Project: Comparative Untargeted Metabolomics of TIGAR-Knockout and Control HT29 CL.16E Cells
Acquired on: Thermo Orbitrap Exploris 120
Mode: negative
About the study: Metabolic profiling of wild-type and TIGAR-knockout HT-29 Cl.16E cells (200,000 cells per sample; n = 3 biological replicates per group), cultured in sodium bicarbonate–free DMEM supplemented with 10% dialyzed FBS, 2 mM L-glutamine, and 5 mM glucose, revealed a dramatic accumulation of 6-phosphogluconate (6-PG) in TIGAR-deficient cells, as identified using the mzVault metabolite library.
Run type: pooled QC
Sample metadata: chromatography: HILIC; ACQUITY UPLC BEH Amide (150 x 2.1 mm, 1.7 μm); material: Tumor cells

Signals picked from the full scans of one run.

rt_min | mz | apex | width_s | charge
2.41 | 743.5003 | 2.1e5 | 15 | -
2.41 | 589.3262 | 2.1e5 | 18 | -
2.41 | 923.6814 | 1.8e5 | 19 | -
2.41 | 769.9977 | 1.4e5 | 4 | -
2.41 | 1015.6770 | 1.2e5 | 4 | -
2.41 | 929.5119 | 1.2e5 | 5 | -
2.42 | 691.3381 | 1.8e5 | 4 | -
2.42 | 755.5389 | 1.4e5 | 11 | -
2.42 | 784.6643 | 1.4e5 | 3 | -
2.42 | 843.6499 | 1.3e5 | 1 | -
2.42 | 1018.3379 | 1.2e5 | 4 | -
2.42 | 928.2658 | 1.1e5 | 4 | -
2.42 | 927.6754 | 4.7e5 | 40 | -
2.42 | 796.4438 | 3.0e5 | 25 | -
2.42 | 872.3358 | 2.8e5 | 8 | -
2.42 | 979.6775 | 2.7e5 | 18 | -
2.42 | 909.3421 | 2.5e5 | 10 | -
2.42 | 409.9854 | 1.9e5 | 45 | -
2.42 | 736.4683 | 1.9e5 | 17 | -
2.42 | 661.3285 | 1.8e5 | 30 | -
2.42 | 917.2587 | 1.6e5 | 6 | -
2.42 | 461.9901 | 1.4e5 | 5 | -
2.43 | 943.3458 | 4.4e5 | 53 | -
2.43 | 749.5318 | 3.4e5 | 14 | -
2.43 | 640.9980 | 2.4e5 | 43 | -
2.43 | 947.6652 | 1.7e5 | 6 | -
2.43 | 906.5013 | 1.5e5 | 6 | -
2.43 | 906.6797 | 1.3e5 | 5 | -
2.44 | 1033.0155 | 3.0e5 | 11 | -
2.44 | 659.3311 | 2.8e5 | 18 | -
2.44 | 678.9962 | 2.5e5 | 47 | -
2.44 | 729.0034 | 2.3e5 | 5 | -
2.44 | 426.9873 | 2.0e5 | 6 | -
2.44 | 821.6694 | 1.4e5 | 3 | -
2.44 | 622.6647 | 1.3e5 | 4 | -
2.44 | 925.0136 | 3.8e5 | 28 | -
2.44 | 841.9991 | 3.5e5 | 27 | -
2.44 | 515.3266 | 2.5e5 | 41 | -
2.44 | 878.0031 | 2.4e5 | 47 | -
2.44 | 747.6701 | 2.1e5 | 10 | -
2.44 | 915.0132 | 1.5e5 | 4 | 2
2.44 | 716.5234 | 1.4e5 | 6 | -
2.44 | 835.7560 | 1.3e5 | 6 | -
2.44 | 890.2573 | 1.3e5 | 3 | -
2.44 | 946.3350 | 1.2e5 | 6 | -
2.44 | 877.6580 | 1.2e5 | 2 | -
2.45 | 695.6611 | 2.1e5 | 51 | -
2.45 | 863.0092 | 1.7e5 | 15 | -
2.45 | 570.9922 | 1.2e5 | 3 | -
2.45 | 786.6608 | 1.1e5 | 7 | -
2.45 | 932.5045 | 2.5e5 | 4 | -
2.45 | 840.7441 | 2.3e5 | 35 | 1
2.45 | 589.9913 | 1.7e5 | 7 | -
2.45 | 866.0040 | 1.5e5 | 8 | -
2.45 | 732.4974 | 1.4e5 | 14 | 2
2.45 | 462.3230 | 1.4e5 | 8 | -
2.46 | 840.9959 | 5.2e5 | 49 | -
2.46 | 499.6557 | 5.1e5 | 50 | -
2.46 | 723.5166 | 4.4e5 | 10 | -
2.46 | 676.9991 | 3.2e5 | 35 | -
2.46 | 769.7541 | 1.9e5 | 18 | -
2.46 | 799.3413 | 1.6e5 | 2 | -
2.46 | 696.4733 | 1.6e5 | 9 | -
2.46 | 912.0030 | 1.4e5 | 7 | -
2.46 | 750.5396 | 1.4e5 | 5 | -
2.46 | 848.7593 | 1.3e5 | 2 | 2
2.46 | 942.2638 | 1.2e5 | 3 | 2
2.46 | 757.5021 | 1.2e5 | 7 | -
2.47 | 748.5279 | 7.0e5 | 15 | -
2.47 | 500.3216 | 3.6e5 | 41 | -
2.47 | 929.6727 | 2.5e5 | 33 | -
2.47 | 553.9907 | 2.5e5 | 44 | -
2.47 | 728.0050 | 2.1e5 | 16 | -
2.47 | 642.9949 | 2.0e5 | 41 | -
2.47 | 1017.6717 | 1.6e5 | 8 | -
2.47 | 871.0109 | 1.4e5 | 3 | -
2.47 | 549.9963 | 1.1e5 | 2 | -
2.47 | 904.7586 | 4.5e5 | 9 | -
2.47 | 889.5108 | 3.1e5 | 23 | -
2.47 | 916.0125 | 2.3e5 | 14 | -
2.47 | 771.2519 | 1.8e5 | 6 | 2
2.47 | 841.4498 | 1.7e5 | 6 | -
2.47 | 657.3346 | 1.7e5 | 21 | -
2.47 | 514.6610 | 1.7e5 | 9 | -
2.47 | 984.6713 | 1.4e5 | 11 | -
2.47 | 610.2317 | 1.2e5 | 8 | -
2.48 | 504.2729 | 5.7e5 | 30 | -
2.48 | 888.5117 | 2.1e5 | 9 | -
2.48 | 769.3313 | 1.8e5 | 11 | -
2.48 | 817.6751 | 1.6e5 | 8 | -
2.48 | 904.0076 | 1.6e5 | 9 | -
2.48 | 943.6752 | 1.5e5 | 8 | -
2.48 | 924.3472 | 3.3e5 | 11 | -
2.48 | 850.2577 | 2.9e5 | 24 | -
2.48 | 852.7527 | 2.4e5 | 10 | -
2.48 | 770.2536 | 2.2e5 | 27 | -
2.48 | 621.9986 | 1.8e5 | 9 | -
2.48 | 948.4994 | 1.5e5 | 11 | -
2.48 | 882.4308 | 1.2e5 | 5 | -
2.48 | 461.9905 | 1.2e5 | 5 | -
2.49 | 983.3407 | 3.3e5 | 36 | -
2.49 | 782.3398 | 3.3e5 | 39 | -
2.49 | 961.6794 | 2.2e5 | 9 | -
2.49 | 692.6697 | 4.5e5 | 54 | -
2.49 | 911.3397 | 1.4e5 | 7 | -
2.49 | 923.0137 | 1.1e5 | 2 | -
2.50 | 721.5007 | 6.6e5 | 8 | -
2.50 | 892.5060 | 3.1e5 | 2 | -
2.50 | 505.2764 | 1.9e5 | 15 | -
2.50 | 984.3314 | 1.5e5 | 20 | -
2.50 | 928.6677 | 1.3e5 | 2 | -
2.51 | 874.9988 | 3.4e5 | 22 | -
2.51 | 904.5055 | 1.9e5 | 14 | -
2.51 | 934.4998 | 1.3e5 | 4 | -
2.51 | 853.7524 | 1.2e5 | 5 | -
2.51 | 726.4845 | 1.2e5 | 2 | -
2.51 | 782.0065 | 1.8e5 | 41 | -
2.51 | 679.6618 | 1.7e5 | 8 | -
2.51 | 750.3323 | 1.6e5 | 4 | -
2.51 | 921.0039 | 1.5e5 | 5 | -
2.51 | 843.6507 | 1.4e5 | 6 | -
2.51 | 880.9898 | 1.2e5 | 3 | -
2.52 | 551.9934 | 4.0e5 | 44 | -
2.52 | 676.3335 | 3.1e5 | 3 | -
2.52 | 785.9985 | 3.0e5 | 12 | -
2.52 | 1018.0106 | 2.9e5 | 32 | -
2.52 | 892.7505 | 2.2e5 | 6 | -
2.52 | 481.3220 | 2.2e5 | 33 | -
2.52 | 865.5050 | 2.1e5 | 22 | 1
2.52 | 1049.6837 | 1.9e5 | 10 | -
2.52 | 492.2729 | 1.9e5 | 27 | -
2.52 | 691.3384 | 1.6e5 | 4 | -
2.52 | 1019.3410 | 1.4e5 | 3 | -
2.52 | 884.4289 | 1.1e5 | 8 | -
2.52 | 876.0040 | 5.0e5 | 46 | -
2.52 | 905.2572 | 4.4e5 | 28 | 2
2.52 | 834.0116 | 4.2e5 | 44 | -
2.52 | 944.7552 | 3.9e5 | 30 | -
2.52 | 764.0068 | 2.5e5 | 7 | -
2.52 | 1017.0076 | 1.6e5 | 26 | -
2.52 | 903.5068 | 1.3e5 | 4 | -
2.53 | 837.7508 | 3.7e5 | 2 | -
2.53 | 849.7579 | 2.9e5 | 13 | -
2.53 | 947.2512 | 2.7e5 | 3 | -
2.53 | 804.0014 | 2.6e5 | 7 | -
2.53 | 961.0139 | 2.1e5 | 13 | -
2.53 | 804.6675 | 2.1e5 | 9 | -
2.53 | 788.5278 | 1.8e5 | 7 | 1
2.53 | 606.9939 | 1.8e5 | 31 | -
2.53 | 959.6828 | 1.7e5 | 15 | -
2.53 | 501.6528 | 1.6e5 | 34 | -
2.53 | 444.6554 | 1.6e5 | 11 | -
2.53 | 428.9849 | 1.4e5 | 3 | -
2.53 | 784.6640 | 1.4e5 | 5 | -
2.53 | 699.3270 | 1.4e5 | 3 | -
2.53 | 959.0162 | 1.3e5 | 3 | -
2.53 | 406.3087 | 1.1e5 | 5 | -
2.53 | 928.2653 | 1.1e5 | 2 | -
2.53 | 623.3301 | 1.9e5 | 25 | -
2.53 | 834.5120 | 1.9e5 | 25 | -
2.53 | 907.0013 | 1.7e5 | 3 | -
2.54 | 893.7493 | 1.4e5 | 7 | -
2.54 | 479.3253 | 1.1e5 | 4 | -
2.55 | 1018.3357 | 1.6e5 | 6 | 3
2.55 | 944.3411 | 1.5e5 | 7 | -
2.55 | 534.3251 | 1.2e5 | 3 | -
2.55 | 982.6753 | 4.5e5 | 52 | -
2.55 | 863.5085 | 2.5e5 | 26 | -
2.55 | 833.3458 | 1.4e5 | 15 | -
2.56 | 942.5140 | 5.1e5 | 51 | -
2.56 | 870.6782 | 4.0e5 | 50 | -
2.56 | 976.6845 | 2.9e5 | 50 | -
2.56 | 964.3418 | 1.5e5 | 15 | -
2.56 | 755.5008 | 1.1e5 | 5 | -
2.56 | 931.2606 | 5.0e5 | 56 | -
2.56 | 1017.3450 | 3.7e5 | 32 | -
2.57 | 497.1669 | 6.1e5 | 9 | 1
2.57 | 840.6684 | 5.6e5 | 52 | -
2.57 | 784.3367 | 5.5e5 | 36 | -
2.57 | 945.2561 | 3.8e5 | 29 | -
2.57 | 803.3357 | 3.0e5 | 33 | -
2.57 | 877.2593 | 3.0e5 | 27 | -
2.57 | 678.3304 | 2.6e5 | 22 | -
2.57 | 714.4676 | 2.3e5 | 17 | -
2.57 | 770.7529 | 2.1e5 | 24 | -
2.57 | 763.3409 | 1.7e5 | 10 | -
2.57 | 426.3219 | 1.6e5 | 8 | -
2.57 | 1047.3559 | 1.3e5 | 6 | -
2.57 | 643.6609 | 1.3e5 | 6 | -
2.57 | 1015.0139 | 1.1e5 | 3 | -
2.57 | 965.0058 | 1.1e5 | 3 | -
2.58 | 712.4687 | 5.5e5 | 19 | -
2.58 | 762.5105 | 4.5e5 | 9 | -
2.58 | 891.0085 | 4.1e5 | 27 | -
2.58 | 946.6758 | 3.5e5 | 31 | -
2.58 | 732.6658 | 2.4e5 | 34 | -
2.58 | 877.6577 | 1.6e5 | 4 | -
2.58 | 514.6605 | 1.6e5 | 9 | -
2.58 | 835.7579 | 1.3e5 | 3 | -
2.58 | 549.9969 | 1.3e5 | 6 | -
2.58 | 502.2572 | 1.2e5 | 22 | -
2.58 | 570.9929 | 1.2e5 | 4 | -
2.58 | 934.7529 | 1.2e5 | 3 | -
2.58 | 906.6809 | 1.6e5 | 7 | -
2.59 | 919.2533 | 2.4e5 | 28 | -
2.59 | 930.5089 | 2.4e5 | 40 | -
2.59 | 785.5017 | 2.0e5 | 24 | -
2.59 | 849.2583 | 1.9e5 | 23 | -
2.59 | 785.3286 | 1.3e5 | 15 | -
2.59 | 835.0100 | 4.6e5 | 35 | -
2.59 | 946.7507 | 3.2e5 | 22 | -
2.59 | 698.6610 | 2.2e5 | 30 | -
2.59 | 733.9957 | 1.8e5 | 21 | -
2.59 | 787.6645 | 1.5e5 | 6 | -
2.59 | 977.6824 | 1.3e5 | 5 | -
2.59 | 786.6598 | 1.2e5 | 2 | -
2.60 | 836.5079 | 7.2e5 | 51 | -
2.60 | 765.3375 | 4.5e5 | 17 | -
2.60 | 802.0043 | 4.1e5 | 55 | -
2.60 | 801.3386 | 3.6e5 | 28 | -
2.60 | 850.7566 | 2.8e5 | 15 | -
2.60 | 696.3245 | 2.3e5 | 23 | -
2.60 | 713.4720 | 2.3e5 | 21 | -
2.60 | 763.5136 | 2.3e5 | 9 | -
2.60 | 1032.3501 | 2.2e5 | 37 | -
2.60 | 821.0035 | 2.0e5 | 46 | -
2.60 | 461.9902 | 1.7e5 | 11 | -
2.60 | 926.0086 | 1.7e5 | 17 | -
2.60 | 875.7606 | 1.5e5 | 18 | -
2.60 | 463.9875 | 1.5e5 | 16 | -
2.60 | 945.6711 | 1.5e5 | 2 | -
2.60 | 839.5033 | 5.6e5 | 54 | -
2.60 | 839.2523 | 3.7e5 | 12 | -
2.60 | 919.0077 | 3.5e5 | 25 | -
2.60 | 906.2560 | 2.6e5 | 24 | 1
2.60 | 928.6692 | 2.0e5 | 7 | -
2.60 | 921.0036 | 1.9e5 | 9 | -
2.60 | 878.5072 | 1.6e5 | 12 | -
2.60 | 851.0043 | 1.5e5 | 11 | -
2.60 | 905.5037 | 1.5e5 | 4 | -
2.60 | 1019.0042 | 1.4e5 | 2 | -
2.60 | 622.6642 | 1.3e5 | 6 | -
2.60 | 1037.6735 | 1.2e5 | 2 | -
2.61 | 697.9955 | 3.7e5 | 20 | -
2.61 | 841.6567 | 2.3e5 | 11 | -
2.61 | 1031.0197 | 1.5e5 | 6 | -
2.61 | 904.0059 | 1.3e5 | 3 | -
2.61 | 1037.0095 | 1.2e5 | 5 | -
2.61 | 797.4457 | 1.2e5 | 5 | -
2.61 | 862.5092 | 1.2e5 | 3 | -
2.61 | 625.9926 | 1.1e5 | 6 | -
2.62 | 496.9930 | 2.9e5 | 27 | -
2.62 | 836.7508 | 2.8e5 | 5 | 2
2.62 | 769.7546 | 2.1e5 | 7 | -
2.62 | 731.4997 | 2.1e5 | 23 | 1
2.62 | 675.0015 | 1.9e5 | 13 | -
2.62 | 428.3188 | 1.8e5 | 37 | -
2.62 | 890.2570 | 1.7e5 | 9 | -
2.62 | 916.7591 | 1.6e5 | 5 | -
2.62 | 750.3328 | 1.4e5 | 4 | -
2.62 | 639.6668 | 1.3e5 | 8 | -
2.62 | 585.9978 | 1.2e5 | 4 | -
2.62 | 844.3164 | 1.2e5 | 2 | -
2.62 | 743.4997 | 1.2e5 | 4 | -
2.62 | 785.0023 | 6.5e5 | 48 | -
2.62 | 942.0146 | 6.0e5 | 52 | -
2.62 | 947.0050 | 5.6e5 | 52 | 2
2.62 | 838.3338 | 4.9e5 | 28 | -
2.62 | 903.7602 | 4.0e5 | 4 | -
2.62 | 517.3238 | 3.3e5 | 39 | -
2.62 | 902.2630 | 2.2e5 | 8 | 2
2.62 | 640.3322 | 2.1e5 | 51 | -
2.62 | 919.7520 | 2.0e5 | 40 | -
2.62 | 536.2161 | 1.4e5 | 9 | -
2.62 | 534.3257 | 1.4e5 | 3 | -
2.62 | 943.6766 | 1.4e5 | 6 | -
2.62 | 513.9957 | 1.1e5 | 3 | -
2.63 | 693.3353 | 7.5e5 | 59 | -
2.63 | 497.6587 | 4.0e5 | 46 | -
2.63 | 768.0006 | 3.3e5 | 22 | -
2.63 | 786.3340 | 3.3e5 | 15 | -
2.63 | 517.9894 | 3.1e5 | 52 | -
2.63 | 915.5133 | 2.8e5 | 8 | -
2.63 | 941.0163 | 2.5e5 | 27 | -
2.63 | 876.9972 | 2.4e5 | 47 | -
2.63 | 606.3280 | 2.3e5 | 13 | -
2.63 | 445.3206 | 1.9e5 | 30 | -
2.63 | 976.0190 | 1.8e5 | 37 | -
2.63 | 892.7511 | 1.6e5 | 3 | 2
2.63 | 926.6746 | 1.4e5 | 27 | -
2.63 | 699.3270 | 1.3e5 | 2 | -
2.63 | 428.9846 | 1.2e5 | 3 | -
2.63 | 931.7593 | 5.2e5 | 52 | 2
2.63 | 837.6700 | 4.4e5 | 49 | -
2.63 | 515.9922 | 3.7e5 | 46 | -
2.63 | 876.7576 | 3.3e5 | 18 | -
2.63 | 981.6720 | 2.9e5 | 39 | -
2.63 | 933.0032 | 2.2e5 | 34 | -
2.63 | 481.9878 | 1.9e5 | 33 | -
2.63 | 586.6632 | 1.8e5 | 19 | -
2.63 | 817.6752 | 1.7e5 | 22 | -
2.63 | 624.6608 | 1.4e5 | 2 | -
2.63 | 490.4891 | 1.3e5 | 9 | -
2.63 | 865.2520 | 1.2e5 | 4 | -
2.64 | 498.9902 | 5.3e5 | 53 | -
2.64 | 929.7621 | 3.7e5 | 36 | 2
2.64 | 820.3378 | 2.7e5 | 11 | -
2.64 | 587.9948 | 2.6e5 | 37 | -
2.64 | 852.2541 | 2.6e5 | 36 | 2
2.64 | 819.0067 | 2.4e5 | 16 | -
2.64 | 483.1512 | 1.6e5 | 7 | -
2.64 | 516.6579 | 3.4e5 | 42 | -
2.64 | 982.3358 | 3.1e5 | 10 | -
2.64 | 893.5032 | 2.2e5 | 53 | -
2.64 | 891.2557 | 2.1e5 | 8 | -
2.64 | 923.6819 | 1.7e5 | 3 | -
2.64 | 841.4971 | 1.5e5 | 9 | -
2.64 | 942.2633 | 1.4e5 | 16 | -
2.64 | 923.0185 | 1.2e5 | 5 | -
2.65 | 933.7569 | 2.5e5 | 6 | -
2.65 | 391.0696 | 1.7e5 | 11 | -
2.65 | 948.5011 | 1.5e5 | 8 | 2
2.65 | 834.6773 | 5.0e5 | 46 | -
2.65 | 943.7592 | 3.6e5 | 20 | -
2.65 | 1014.6825 | 3.5e5 | 41 | 1
2.65 | 658.6655 | 2.9e5 | 22 | -
2.65 | 768.6656 | 2.8e5 | 18 | -
2.65 | 800.0073 | 2.4e5 | 29 | -
2.65 | 910.6740 | 2.1e5 | 17 | -
2.65 | 427.6532 | 2.0e5 | 48 | -
2.65 | 409.9854 | 1.9e5 | 23 | -
2.65 | 916.7599 | 1.6e5 | 3 | -
2.65 | 756.5047 | 1.4e5 | 3 | -
2.65 | 879.5043 | 1.1e5 | 8 | -
2.66 | 783.6710 | 5.5e5 | 56 | -
2.66 | 841.3342 | 4.3e5 | 30 | -
2.66 | 932.7576 | 4.0e5 | 29 | 2
2.66 | 802.6699 | 3.7e5 | 30 | -
2.66 | 731.0005 | 3.0e5 | 50 | -
2.66 | 979.0121 | 2.7e5 | 41 | -
2.66 | 1035.6786 | 2.3e5 | 15 | -
2.66 | 749.0012 | 2.1e5 | 18 | -
2.66 | 460.9917 | 1.3e5 | 5 | -
2.66 | 822.3347 | 1.2e5 | 5 | -
2.67 | 982.0096 | 6.0e5 | 48 | -
2.67 | 839.6640 | 3.5e5 | 50 | -
2.67 | 659.9971 | 3.4e5 | 35 | -
2.67 | 821.6691 | 1.8e5 | 28 | -
2.67 | 1037.0096 | 1.5e5 | 8 | -
2.67 | 920.2521 | 1.4e5 | 2 | -
2.67 | 835.7572 | 1.4e5 | 6 | -
2.67 | 934.4989 | 1.3e5 | 5 | -
2.67 | 875.3377 | 5.8e5 | 63 | -
2.67 | 926.3441 | 4.9e5 | 34 | -
2.67 | 841.2431 | 1.9e5 | 10 | -
2.67 | 906.5012 | 1.7e5 | 17 | -
2.68 | 480.6565 | 2.8e5 | 30 | -
2.68 | 908.0094 | 2.6e5 | 18 | -
2.68 | 605.6624 | 2.2e5 | 24 | -
2.68 | 984.6712 | 1.4e5 | 17 | -
2.68 | 698.5159 | 1.4e5 | 5 | -
2.68 | 902.2629 | 1.3e5 | 2 | -
2.68 | 862.0102 | 1.2e5 | 7 | -
2.68 | 835.5077 | 4.6e5 | 26 | -
2.68 | 877.7572 | 3.1e5 | 11 | 2
2.68 | 984.0063 | 2.5e5 | 38 | -
2.68 | 1049.0189 | 2.1e5 | 55 | -
2.68 | 852.0016 | 1.5e5 | 4 | -
2.68 | 488.4920 | 1.2e5 | 4 | -
2.68 | 525.1070 | 1.1e5 | 8 | -
2.69 | 977.3502 | 4.6e5 | 37 | -
2.69 | 1016.6795 | 3.7e5 | 25 | -
2.69 | 920.0063 | 2.4e5 | 24 | -
2.69 | 736.4944 | 2.0e5 | 7 | 1
2.69 | 700.5286 | 2.0e5 | 13 | -
2.69 | 604.3312 | 1.7e5 | 10 | -
2.69 | 907.0022 | 1.7e5 | 17 | -
2.69 | 1015.0129 | 1.5e5 | 4 | -
2.69 | 929.0078 | 3.5e5 | 47 | 1
2.69 | 916.5131 | 3.2e5 | 22 | -
2.69 | 963.6764 | 1.7e5 | 22 | -
2.69 | 679.6618 | 1.4e5 | 8 | -
2.70 | 871.3434 | 6.3e5 | 53 | -
2.70 | 477.2621 | 3.8e5 | 20 | -
2.70 | 1048.6873 | 3.0e5 | 46 | -
2.70 | 657.9999 | 2.6e5 | 15 | -
2.70 | 879.2559 | 2.6e5 | 18 | -
2.70 | 675.6676 | 2.4e5 | 30 | -
2.70 | 835.6749 | 2.1e5 | 10 | -
2.70 | 657.3343 | 1.8e5 | 6 | -
2.70 | 772.2505 | 1.8e5 | 18 | -
2.70 | 1019.3425 | 1.7e5 | 12 | -
2.70 | 946.3368 | 1.5e5 | 22 | -
2.70 | 844.9799 | 1.4e5 | 10 | -
2.70 | 871.0107 | 1.3e5 | 4 | -
2.71 | 696.6639 | 6.7e5 | 57 | -
2.71 | 838.7471 | 4.7e5 | 25 | -
2.71 | 890.5084 | 3.2e5 | 24 | -
2.71 | 889.0113 | 2.3e5 | 20 | -
2.71 | 863.0094 | 2.1e5 | 7 | -
